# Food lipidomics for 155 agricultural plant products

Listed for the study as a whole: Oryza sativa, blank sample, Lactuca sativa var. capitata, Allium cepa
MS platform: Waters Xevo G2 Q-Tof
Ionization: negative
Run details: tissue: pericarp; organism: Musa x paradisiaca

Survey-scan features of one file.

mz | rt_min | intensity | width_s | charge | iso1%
223.840 | 9.88 | 2.1e2 | 2 | - | -
221.842 | 9.90 | 3.1e2 | 2 | - | -
181.937 | 9.90 | 2.0e2 | 1 | - | -
146.967 | 9.91 | 6.3e2 | 2 | - | -
201.953 | 9.91 | 2.1e2 | 1 | - | -
110.038 | 9.91 | 1.9e2 | 3 | - | -
257.820 | 9.92 | 5.5e2 | 3 | - | -
377.268 | 9.92 | 2.5e2 | 3 | - | -
699.495 | 9.92 | 2.2e2 | 2 | - | -
195.812 | 9.92 | 6.9e2 | 10 | - | -
148.050 | 9.92 | 3.2e2 | 1 | - | -
187.940 | 9.92 | 2.5e2 | 5 | - | -
320.716 | 9.93 | 4.7e2 | 4 | - | -
199.804 | 9.93 | 3.9e2 | 3 | - | -
318.721 | 9.93 | 3.5e2 | 2 | - | -
144.879 | 9.94 | 5.9e2 | 5 | - | -
670.450 | 9.94 | 3.2e2 | 3 | - | -
179.037 | 9.94 | 2.5e2 | 1 | - | -
146.971 | 9.95 | 3.9e2 | 2 | - | -
320.722 | 9.95 | 2.7e2 | 2 | - | -
123.057 | 9.95 | 2.5e2 | 2 | - | -
162.840 | 9.95 | 2.8e2 | 3 | - | -
156.889 | 9.95 | 2.9e2 | 2 | - | -
112.988 | 9.95 | 2.1e2 | 2 | - | -
158.973 | 9.96 | 6.6e2 | 3 | - | -
157.933 | 9.96 | 2.6e2 | 4 | - | -
134.036 | 9.97 | 2.3e2 | 2 | - | -
124.054 | 9.98 | 5.4e2 | 3 | - | -
319.228 | 9.98 | 3.5e2 | 1 | - | -
699.498 | 9.98 | 3.0e2 | 1 | - | -
697.497 | 9.99 | 4.1e2 | 3 | - | -
673.483 | 9.99 | 4.0e2 | 2 | - | -
201.955 | 9.99 | 3.3e2 | 3 | - | -
691.441 | 10.00 | 2.7e2 | 2 | - | -
674.478 | 10.00 | 3.0e2 | 1 | - | -
142.883 | 10.01 | 3.9e2 | 2 | - | -
669.449 | 10.02 | 8.2e2 | 6 | - | -
754.432 | 10.02 | 3.3e2 | 2 | - | -
288.756 | 10.02 | 2.2e2 | 2 | - | -
226.903 | 10.02 | 2.1e2 | 1 | - | -
187.940 | 10.02 | 2.5e2 | 4 | - | -
255.826 | 10.03 | 3.5e2 | 2 | - | -
182.836 | 10.03 | 2.2e2 | 1 | - | -
219.843 | 10.04 | 7.3e2 | 3 | - | -
255.822 | 10.04 | 3.5e2 | 4 | - | -
673.481 | 10.04 | 3.3e2 | 3 | - | -
121.038 | 10.04 | 2.9e2 | 1 | - | -
120.054 | 10.04 | 2.3e2 | 1 | - | -
673.469 | 10.04 | 4.4e2 | 3 | - | -
693.446 | 10.04 | 3.1e2 | 3 | - | -
299.204 | 10.05 | 7.6e2 | 2 | - | -
134.038 | 10.05 | 2.6e2 | 1 | - | -
293.176 | 10.05 | 2.2e2 | 2 | - | -
123.057 | 10.05 | 1.9e2 | 2 | - | -
219.847 | 10.05 | 6.9e2 | 3 | - | -
837.786 | 10.05 | 3.3e2 | 3 | - | -
157.930 | 10.05 | 1.8e2 | 2 | - | -
432.628 | 10.06 | 2.1e2 | 2 | - | -
107.026 | 10.06 | 1.8e2 | 2 | - | -
672.464 | 10.06 | 6.3e2 | 2 | - | -
698.470 | 10.07 | 4.9e2 | 2 | - | -
221.843 | 10.07 | 4.1e2 | 3 | - | -
124.051 | 10.07 | 2.1e2 | 1 | - | -
697.476 | 10.07 | 5.9e2 | 2 | - | -
286.753 | 10.07 | 2.4e2 | 3 | - | -
698.488 | 10.07 | 2.2e2 | 3 | - | -
142.882 | 10.08 | 6.6e2 | 5 | - | -
322.712 | 10.08 | 6.4e2 | 4 | - | -
146.967 | 10.08 | 5.7e2 | 3 | - | -
324.710 | 10.08 | 2.4e2 | 1 | - | -
257.821 | 10.08 | 5.5e2 | 1 | - | -
300.207 | 10.08 | 3.6e2 | 3 | - | -
124.054 | 10.08 | 2.5e2 | 2 | - | -
219.845 | 10.09 | 5.4e2 | 3 | - | -
199.807 | 10.09 | 4.3e2 | 3 | - | -
756.439 | 10.09 | 2.3e2 | 1 | - | -
139.008 | 10.09 | 2.0e2 | 4 | - | -
187.942 | 10.09 | 4.1e2 | 4 | - | -
319.224 | 10.10 | 4.0e2 | 2 | - | -
187.937 | 10.11 | 3.1e2 | 3 | - | -
699.496 | 10.11 | 1.9e2 | 3 | - | -
134.035 | 10.12 | 2.5e2 | 3 | - | -
195.811 | 10.12 | 6.5e2 | 8 | - | -
693.452 | 10.12 | 3.6e2 | 3 | - | -
137.031 | 10.12 | 2.6e2 | 2 | - | -
255.825 | 10.14 | 4.7e2 | 1 | - | -
322.717 | 10.14 | 4.0e2 | 3 | - | -
160.889 | 10.15 | 3.1e2 | 2 | - | -
286.756 | 10.15 | 1.8e2 | 2 | - | -
320.722 | 10.15 | 3.1e2 | 3 | - | -
121.041 | 10.15 | 2.8e2 | 3 | - | -
201.959 | 10.15 | 2.5e2 | 2 | - | -
136.052 | 10.15 | 2.2e2 | 3 | - | -
139.003 | 10.17 | 4.9e2 | 1 | - | -
697.476 | 10.17 | 2.9e2 | 4 | - | -
672.470 | 10.18 | 5.0e2 | 3 | - | -
199.804 | 10.18 | 4.2e2 | 4 | - | -
693.449 | 10.18 | 5.2e2 | 1 | - | -
146.964 | 10.18 | 4.1e2 | 3 | - | -
853.823 | 10.18 | 3.7e2 | 3 | - | -
162.894 | 10.18 | 2.0e2 | 3 | - | -
322.713 | 10.19 | 5.3e2 | 6 | - | -
286.752 | 10.19 | 3.4e2 | 1 | - | -
197.808 | 10.19 | 6.5e2 | 3 | - | -
123.055 | 10.19 | 4.0e2 | 2 | - | -
669.446 | 10.20 | 6.9e2 | 3 | - | -
344.185 | 10.20 | 3.7e2 | 2 | - | -
672.482 | 10.20 | 2.9e2 | 3 | - | -
101.932 | 10.20 | 2.3e2 | 3 | - | -
187.946 | 10.20 | 1.9e2 | 2 | - | -
137.030 | 10.20 | 5.6e2 | 2 | - | -
130.994 | 10.20 | 3.2e2 | 1 | - | -
696.471 | 10.20 | 2.8e2 | 1 | - | -
257.822 | 10.21 | 2.4e2 | 2 | - | -
148.054 | 10.21 | 2.5e2 | 2 | - | -
853.842 | 10.22 | 3.9e2 | 2 | - | -
158.971 | 10.22 | 7.0e2 | 3 | - | -
695.468 | 10.23 | 7.8e2 | 3 | - | -
320.720 | 10.23 | 5.5e2 | 3 | - | -
146.969 | 10.23 | 5.3e2 | 1 | - | -
734.467 | 10.23 | 3.8e2 | 2 | - | -
134.036 | 10.23 | 1.9e2 | 3 | - | -
693.459 | 10.23 | 7.6e2 | 2 | - | -
146.877 | 10.23 | 1.9e2 | 2 | - | -
699.495 | 10.24 | 3.3e2 | 2 | - | -
123.054 | 10.24 | 6.1e2 | 1 | - | -
853.831 | 10.24 | 3.9e2 | 2 | - | -
124.054 | 10.24 | 2.3e2 | 2 | - | -
148.050 | 10.24 | 2.2e2 | 2 | - | -
106.037 | 10.25 | 2.8e2 | 3 | - | -
318.720 | 10.25 | 2.5e2 | 3 | - | -
144.881 | 10.26 | 5.6e2 | 10 | - | -
159.893 | 10.26 | 2.6e2 | 2 | - | -
324.715 | 10.26 | 2.9e2 | 2 | - | -
243.895 | 10.26 | 2.1e2 | 3 | - | -
112.999 | 10.27 | 2.4e2 | 2 | - | -
696.461 | 10.27 | 1.8e2 | 2 | - | -
142.882 | 10.27 | 5.0e2 | 3 | - | -
148.050 | 10.28 | 2.1e2 | 2 | - | -
219.847 | 10.29 | 6.1e2 | 5 | - | -
322.711 | 10.29 | 4.0e2 | 3 | - | -
146.962 | 10.29 | 3.2e2 | 2 | - | -
123.056 | 10.29 | 2.9e2 | 3 | - | -
257.819 | 10.29 | 2.5e2 | 7 | - | -
226.902 | 10.29 | 1.8e2 | 3 | - | -
320.716 | 10.30 | 3.6e2 | 3 | - | -
182.840 | 10.30 | 2.1e2 | 2 | - | -
161.889 | 10.30 | 2.2e2 | 2 | - | -
148.055 | 10.30 | 1.8e2 | 2 | - | -
693.450 | 10.31 | 5.7e2 | 2 | - | -
672.469 | 10.31 | 5.6e2 | 2 | - | -
134.039 | 10.31 | 3.9e2 | 2 | - | -
127.053 | 10.31 | 2.7e2 | 2 | - | -
146.880 | 10.31 | 2.3e2 | 2 | - | -
221.841 | 10.31 | 6.5e2 | 2 | - | -
485.291 | 10.31 | 3.4e2 | 2 | - | -
107.024 | 10.31 | 2.2e2 | 2 | - | -
697.488 | 10.32 | 3.7e2 | 3 | - | -
324.713 | 10.32 | 3.0e2 | 3 | - | -
288.757 | 10.32 | 2.1e2 | 4 | - | -
162.892 | 10.32 | 1.8e2 | 1 | - | -
144.878 | 10.32 | 6.6e2 | 2 | - | -
162.839 | 10.32 | 4.0e2 | 2 | - | -
670.455 | 10.32 | 3.5e2 | 4 | - | -
231.932 | 10.33 | 2.6e2 | 4 | - | -
106.041 | 10.33 | 2.4e2 | 2 | - | -
146.967 | 10.33 | 5.0e2 | 2 | - | -
673.482 | 10.33 | 2.8e2 | 2 | - | -
734.456 | 10.33 | 2.7e2 | 2 | - | -
221.842 | 10.33 | 6.9e2 | 4 | - | -
139.006 | 10.34 | 2.7e2 | 1 | - | -
182.838 | 10.34 | 2.4e2 | 2 | - | -
695.471 | 10.35 | 5.7e2 | 2 | - | -
164.838 | 10.35 | 2.5e2 | 7 | - | -
122.031 | 10.35 | 1.9e2 | 1 | - | -
697.473 | 10.35 | 3.9e2 | 2 | - | -
146.964 | 10.36 | 4.1e2 | 6 | - | -
669.450 | 10.36 | 6.2e2 | 11 | - | -
322.712 | 10.36 | 5.6e2 | 3 | - | -
159.891 | 10.36 | 1.9e2 | 2 | - | -
134.036 | 10.37 | 2.1e2 | 3 | - | -
670.452 | 10.38 | 3.5e2 | 2 | - | -
157.926 | 10.38 | 2.2e2 | 2 | - | -
142.880 | 10.38 | 3.4e2 | 3 | - | -
199.804 | 10.38 | 3.3e2 | 4 | - | -
319.222 | 10.38 | 2.3e2 | 2 | - | -
116.930 | 10.38 | 1.8e2 | 2 | - | -
187.942 | 10.40 | 2.3e2 | 3 | - | -
377.272 | 10.40 | 1.8e2 | 1 | - | -
144.881 | 10.40 | 6.4e2 | 5 | - | -
673.474 | 10.40 | 2.2e2 | 1 | - | -
255.822 | 10.40 | 2.2e2 | 3 | - | -
119.947 | 10.40 | 2.5e2 | 4 | - | -
199.802 | 10.41 | 3.3e2 | 2 | - | -
162.897 | 10.41 | 2.8e2 | 2 | - | -
318.720 | 10.42 | 2.4e2 | 2 | - | -
146.966 | 10.43 | 5.6e2 | 3 | - | -
322.717 | 10.43 | 4.4e2 | 4 | - | -
866.844 | 10.43 | 3.1e2 | 2 | - | -
221.842 | 10.43 | 2.8e2 | 2 | - | -
162.840 | 10.43 | 4.4e2 | 1 | - | -
106.040 | 10.43 | 2.6e2 | 5 | - | -
669.446 | 10.43 | 6.2e2 | 3 | 1 | 44
672.472 | 10.43 | 4.7e2 | 4 | - | -
257.817 | 10.43 | 3.8e2 | 1 | - | -
221.845 | 10.43 | 3.0e2 | 5 | - | -
101.932 | 10.43 | 1.8e2 | 2 | - | -
182.840 | 10.44 | 5.5e2 | 3 | - | -
134.039 | 10.44 | 3.8e2 | 1 | - | -
243.956 | 10.44 | 2.2e2 | 2 | - | -
243.900 | 10.45 | 2.2e2 | 3 | - | -
695.466 | 10.45 | 4.4e2 | 3 | - | -
107.023 | 10.46 | 2.4e2 | 2 | - | -
318.713 | 10.47 | 2.8e2 | 3 | - | -
195.807 | 10.48 | 5.1e2 | 2 | - | -
219.850 | 10.48 | 4.6e2 | 5 | - | -
257.822 | 10.48 | 2.1e2 | 2 | - | -
187.943 | 10.48 | 3.0e2 | 2 | - | -
671.458 | 10.49 | 6.3e2 | 2 | - | -
159.979 | 10.49 | 4.3e2 | 1 | - | -
320.714 | 10.49 | 7.0e2 | 2 | - | -
142.880 | 10.49 | 3.1e2 | 1 | - | -
171.941 | 10.49 | 2.5e2 | 3 | - | -
300.203 | 10.50 | 3.4e2 | 2 | - | -
324.714 | 10.50 | 2.9e2 | 2 | - | -
138.019 | 10.50 | 2.9e2 | 1 | - | -
670.454 | 10.50 | 2.2e2 | 2 | - | -
121.043 | 10.50 | 1.8e2 | 2 | - | -
171.059 | 10.50 | 4.5e2 | 2 | - | -
288.757 | 10.50 | 2.9e2 | 2 | - | -
693.458 | 10.50 | 2.7e2 | 3 | - | -
257.814 | 10.50 | 2.3e2 | 2 | - | -
202.940 | 10.51 | 2.1e2 | 1 | - | -
137.034 | 10.51 | 1.9e2 | 3 | - | -
219.842 | 10.52 | 4.7e2 | 2 | - | -
182.836 | 10.52 | 4.0e2 | 2 | - | -
136.051 | 10.52 | 3.7e2 | 1 | - | -
485.281 | 10.52 | 3.2e2 | 1 | - | -
699.495 | 10.52 | 1.8e2 | 3 | - | -
195.812 | 10.53 | 6.5e2 | 5 | - | -
221.843 | 10.54 | 3.7e2 | 5 | - | -
286.756 | 10.54 | 2.4e2 | 2 | - | -
494.109 | 10.55 | 2.4e2 | 2 | - | -
134.033 | 10.55 | 2.0e2 | 3 | - | -
139.003 | 10.55 | 3.4e2 | 1 | - | -
142.879 | 10.55 | 6.0e2 | 3 | - | -
300.203 | 10.55 | 2.6e2 | 4 | - | -
319.229 | 10.56 | 2.2e2 | 2 | - | -
101.933 | 10.56 | 2.0e2 | 4 | - | -
159.975 | 10.58 | 2.6e2 | 2 | - | -
693.441 | 10.58 | 1.8e2 | 2 | - | -
187.938 | 10.58 | 2.6e2 | 2 | - | -
123.058 | 10.59 | 2.6e2 | 2 | - | -
195.809 | 10.59 | 5.0e2 | 2 | - | -
257.819 | 10.60 | 3.2e2 | 3 | - | -
673.470 | 10.60 | 1.9e2 | 3 | - | -
197.809 | 10.60 | 6.6e2 | 4 | - | -
144.881 | 10.60 | 6.2e2 | 3 | - | -
219.846 | 10.60 | 4.5e2 | 4 | - | -
146.968 | 10.60 | 3.4e2 | 2 | - | -
130.039 | 10.60 | 2.4e2 | 3 | - | -
139.011 | 10.61 | 3.3e2 | 1 | - | -
159.975 | 10.61 | 2.8e2 | 2 | - | -
494.103 | 10.61 | 2.2e2 | 3 | - | -
136.049 | 10.61 | 1.9e2 | 3 | - | -
121.036 | 10.61 | 2.9e2 | 2 | - | -
428.632 | 10.62 | 2.7e2 | 2 | - | -
695.472 | 10.62 | 3.1e2 | 5 | - | -
756.442 | 10.62 | 2.4e2 | 2 | - | -
142.883 | 10.63 | 5.3e2 | 6 | - | -
162.895 | 10.63 | 3.7e2 | 2 | - | -
107.028 | 10.63 | 2.0e2 | 3 | - | -
672.471 | 10.63 | 6.3e2 | 2 | - | -
320.715 | 10.63 | 5.6e2 | 8 | - | -
324.717 | 10.63 | 3.2e2 | 3 | - | -
255.820 | 10.63 | 3.2e2 | 2 | - | -
160.838 | 10.63 | 2.2e2 | 2 | - | -
134.033 | 10.64 | 4.6e2 | 2 | - | -
321.967 | 10.65 | 2.1e2 | 1 | - | -
182.833 | 10.65 | 2.5e2 | 3 | - | -
494.110 | 10.65 | 2.2e2 | 2 | - | -
696.457 | 10.66 | 2.2e2 | 3 | - | -
187.939 | 10.66 | 5.0e2 | 2 | - | -
136.053 | 10.66 | 4.0e2 | 1 | - | -
123.054 | 10.66 | 2.9e2 | 4 | - | -
134.037 | 10.66 | 2.5e2 | 3 | - | -
187.097 | 10.66 | 2.1e2 | 3 | - | -
320.712 | 10.67 | 2.4e2 | 2 | - | -
432.626 | 10.67 | 1.9e2 | 1 | - | -
201.958 | 10.67 | 2.9e2 | 2 | - | -
669.452 | 10.68 | 6.2e2 | 8 | - | -
881.876 | 10.68 | 3.2e2 | 3 | - | -
138.019 | 10.68 | 2.0e2 | 3 | - | -
119.947 | 10.69 | 3.4e2 | 1 | - | -
671.473 | 10.69 | 6.7e2 | 3 | - | -
696.475 | 10.69 | 2.8e2 | 2 | - | -
219.846 | 10.71 | 3.8e2 | 3 | - | -
319.233 | 10.71 | 2.3e2 | 2 | - | -
322.715 | 10.71 | 5.3e2 | 3 | - | -
123.057 | 10.71 | 2.6e2 | 2 | - | -
300.208 | 10.72 | 3.2e2 | 2 | - | -
697.475 | 10.73 | 3.4e2 | 6 | - | -
148.048 | 10.73 | 1.9e2 | 3 | - | -
146.878 | 10.73 | 2.2e2 | 3 | - | -
106.042 | 10.73 | 2.1e2 | 3 | - | -
669.452 | 10.74 | 4.5e2 | 2 | - | -
159.974 | 10.74 | 3.2e2 | 2 | - | -
195.810 | 10.75 | 6.0e2 | 2 | - | -
468.582 | 10.75 | 3.7e2 | 2 | - | -
880.852 | 10.76 | 4.5e2 | 1 | - | -
219.842 | 10.76 | 3.6e2 | 3 | - | -
696.463 | 10.76 | 2.0e2 | 2 | - | -
671.459 | 10.77 | 6.6e2 | 2 | - | -
221.844 | 10.77 | 3.4e2 | 2 | - | -
134.033 | 10.77 | 2.1e2 | 2 | - | -
137.032 | 10.78 | 3.6e2 | 2 | - | -
255.824 | 10.78 | 2.8e2 | 2 | - | -
197.805 | 10.78 | 5.2e2 | 5 | - | -
318.710 | 10.78 | 3.2e2 | 3 | - | -
157.929 | 10.78 | 2.8e2 | 2 | - | -
670.456 | 10.79 | 4.6e2 | 2 | - | -
142.885 | 10.79 | 2.9e2 | 2 | - | -
695.462 | 10.79 | 3.6e2 | 3 | - | -
162.839 | 10.79 | 2.4e2 | 1 | - | -
257.817 | 10.79 | 2.0e2 | 4 | - | -
106.041 | 10.80 | 3.1e2 | 2 | - | -
670.445 | 10.80 | 2.8e2 | 3 | - | -
319.229 | 10.80 | 2.8e2 | 2 | - | -
221.840 | 10.80 | 2.6e2 | 4 | - | -
101.933 | 10.80 | 2.0e2 | 2 | - | -
430.634 | 10.81 | 2.9e2 | 2 | - | -
299.203 | 10.82 | 7.3e2 | 4 | - | -
146.968 | 10.82 | 3.4e2 | 1 | - | -
734.459 | 10.82 | 2.0e2 | 2 | - | -
199.803 | 10.82 | 6.8e2 | 2 | - | -
324.710 | 10.83 | 4.5e2 | 2 | - | -
344.187 | 10.85 | 2.9e2 | 1 | - | -
123.055 | 10.85 | 3.0e2 | 1 | - | -
162.841 | 10.85 | 1.8e2 | 4 | - | -
299.198 | 10.86 | 6.3e2 | 2 | - | -
124.051 | 10.86 | 2.3e2 | 3 | - | -
226.898 | 10.86 | 2.1e2 | 2 | - | -
101.930 | 10.86 | 2.1e2 | 2 | - | -
320.720 | 10.86 | 5.4e2 | 3 | - | -
133.014 | 10.86 | 2.7e2 | 3 | - | -
139.011 | 10.87 | 5.1e2 | 2 | - | -
322.715 | 10.87 | 6.2e2 | 4 | - | -
146.963 | 10.87 | 3.1e2 | 2 | - | -
672.478 | 10.87 | 2.2e2 | 2 | - | -
160.842 | 10.88 | 4.4e2 | 2 | - | -
377.272 | 10.88 | 2.0e2 | 2 | - | -
187.939 | 10.88 | 3.0e2 | 2 | - | -
159.896 | 10.89 | 2.3e2 | 2 | - | -
221.840 | 10.89 | 3.4e2 | 3 | - | -
492.127 | 10.89 | 3.2e2 | 2 | - | -
136.050 | 10.91 | 3.2e2 | 3 | - | -
219.845 | 10.91 | 5.8e2 | 5 | - | -
672.476 | 10.91 | 3.0e2 | 1 | - | -
159.977 | 10.91 | 3.6e2 | 1 | - | -
134.032 | 10.91 | 3.3e2 | 3 | - | -
106.042 | 10.91 | 2.3e2 | 2 | - | -
182.840 | 10.91 | 2.2e2 | 3 | - | -
320.715 | 10.92 | 4.9e2 | 4 | - | -
139.010 | 10.92 | 2.6e2 | 2 | - | -
243.904 | 10.92 | 1.8e2 | 2 | - | -
195.811 | 10.93 | 5.5e2 | 3 | - | -
167.878 | 10.93 | 1.9e2 | 3 | - | -
318.716 | 10.93 | 6.6e2 | 1 | - | -
107.026 | 10.93 | 3.3e2 | 2 | - | -
893.881 | 10.94 | 2.3e2 | 1 | - | -
673.481 | 10.94 | 2.3e2 | 3 | - | -
257.818 | 10.94 | 2.0e2 | 3 | - | -
221.845 | 10.94 | 4.2e2 | 2 | - | -
697.478 | 10.94 | 3.5e2 | 1 | - | -
673.466 | 10.95 | 2.6e2 | 3 | - | -
160.842 | 10.95 | 2.8e2 | 2 | - | -
428.626 | 10.95 | 1.8e2 | 2 | - | -
146.965 | 10.96 | 7.1e2 | 2 | - | -
123.054 | 10.96 | 4.0e2 | 3 | - | -
142.884 | 10.96 | 3.8e2 | 3 | - | -
162.841 | 10.97 | 2.5e2 | 2 | - | -
171.944 | 10.97 | 1.8e2 | 3 | - | -
119.947 | 10.98 | 2.5e2 | 2 | - | -
144.879 | 10.99 | 7.2e2 | 8 | - | -
299.200 | 11.00 | 6.1e2 | 2 | - | -
101.931 | 11.00 | 5.6e2 | 1 | - | -
669.446 | 11.00 | 7.6e2 | 3 | - | -
231.928 | 11.00 | 2.7e2 | 2 | - | -
121.037 | 11.00 | 1.8e2 | 2 | - | -
122.034 | 11.01 | 2.4e2 | 1 | - | -
320.711 | 11.01 | 4.6e2 | 1 | - | -
159.893 | 11.01 | 1.9e2 | 2 | - | -
123.056 | 11.02 | 3.5e2 | 1 | - | -
106.041 | 11.03 | 1.8e2 | 2 | - | -
107.023 | 11.04 | 2.2e2 | 4 | - | -
300.206 | 11.04 | 2.2e2 | 4 | - | -
322.714 | 11.05 | 7.1e2 | 2 | - | -
221.833 | 11.05 | 2.4e2 | 2 | - | -
139.004 | 11.05 | 2.2e2 | 2 | - | -
255.816 | 11.05 | 2.1e2 | 2 | - | -
